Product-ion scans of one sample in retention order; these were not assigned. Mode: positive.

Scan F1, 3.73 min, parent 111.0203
(88.004 100),
(70.958 49),
(69.934 36),
(97.010 35),
(70.942 30),
(87.004 29),
(88.969 22),
(89.002 15),
(88.953 10),
(98.007 9),
(55.935 4),
(55.055 4),
(77.999 3),
(96.010 2),
(68.963 2),
(99.870 2),
(72.938 2),
(67.054 2)

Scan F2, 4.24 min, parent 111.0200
(88.004 100),
(97.010 54),
(70.958 50),
(69.934 26),
(87.004 23),
(70.942 18),
(89.002 17),
(88.969 14),
(98.007 11),
(55.935 7),
(88.952 7),
(77.999 2),
(68.963 2),
(96.009 2),
(78.999 2),
(55.055 2),
(83.061 2),
(72.938 2)

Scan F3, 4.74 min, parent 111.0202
(88.004 100),
(87.004 66),
(97.010 53),
(70.958 45),
(70.942 27),
(69.934 21),
(89.002 20),
(88.969 15),
(77.999 11),
(88.953 9),
(98.007 8),
(55.935 6),
(96.010 5),
(78.999 4),
(72.938 3),
(106.015 2),
(106.979 1),
(90.948 1)

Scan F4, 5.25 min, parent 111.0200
(88.004 100),
(87.004 74),
(97.010 41),
(70.958 35),
(70.942 28),
(89.002 19),
(69.934 17),
(77.999 15),
(88.969 12),
(88.953 10),
(98.007 7),
(96.009 7),
(72.937 4),
(55.935 3),
(55.055 3),
(78.999 3),
(90.948 2),
(68.963 2)

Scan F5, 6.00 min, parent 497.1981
(479.188 100),
(343.195 98),
(172.953 31),
(497.197 30),
(210.968 27),
(154.943 15),
(228.980 15),
(136.932 13),
(480.191 10),
(184.075 9),
(228.942 8),
(295.680 7),
(250.965 7),
(173.814 6),
(55.039 6)

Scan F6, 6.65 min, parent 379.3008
(379.300 100),
(267.176 11),
(95.086 10),
(157.102 9),
(361.291 8),
(332.808 7),
(351.307 7),
(285.052 7),
(374.073 7),
(259.133 7),
(259.163 6),
(82.073 5)

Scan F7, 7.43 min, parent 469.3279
(469.332 100),
(437.303 11),
(197.986 7),
(106.954 7)

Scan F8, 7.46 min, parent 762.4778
(184.073 100),
(185.077 18),
(86.096 12),
(125.000 3),
(335.167 3),
(60.082 3),
(271.220 3),
(262.075 3),
(75.904 2),
(56.938 2)

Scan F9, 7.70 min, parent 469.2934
(469.287 100),
(343.225 43),
(156.964 22),
(437.204 17),
(62.982 12),
(124.938 6),
(451.321 1),
(314.817 1),
(276.296 1)

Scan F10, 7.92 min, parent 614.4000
(334.159 100),
(55.935 22),
(90.948 18),
(277.089 16),
(295.100 16),
(335.164 16),
(72.937 15),
(332.145 10),
(278.097 9),
(275.072 9),
(291.105 8),
(165.972 5),
(502.969 5),
(183.982 5),
(352.172 5),
(129.972 5),
(151.978 5),
(251.072 4)

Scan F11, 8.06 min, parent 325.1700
(261.895 100),
(233.900 45),
(116.972 18),
(238.880 17),
(243.885 16),
(189.007 9),
(174.990 9),
(279.905 8),
(185.011 7),
(130.999 5),
(203.022 5),
(156.891 5),
(107.986 4),
(166.933 4),
(95.104 4)

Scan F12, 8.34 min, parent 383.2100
(191.001 100),
(341.178 48),
(205.018 46),
(176.986 43),
(187.007 29),
(201.022 26),
(342.181 23),
(172.990 21),
(339.164 12),
(192.004 12),
(215.039 11),
(132.996 9),
(337.145 9),
(183.047 9),
(207.012 7),
(193.000 7),
(75.955 6)

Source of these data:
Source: Mus musculus
Mass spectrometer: Q Exactive
Extract: methanol-water (1:1)
Sex: female
Method: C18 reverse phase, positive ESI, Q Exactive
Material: bladder
Study: ABX 3D Mouse Plates 17-21
Tags: Antibiotics, mouse models
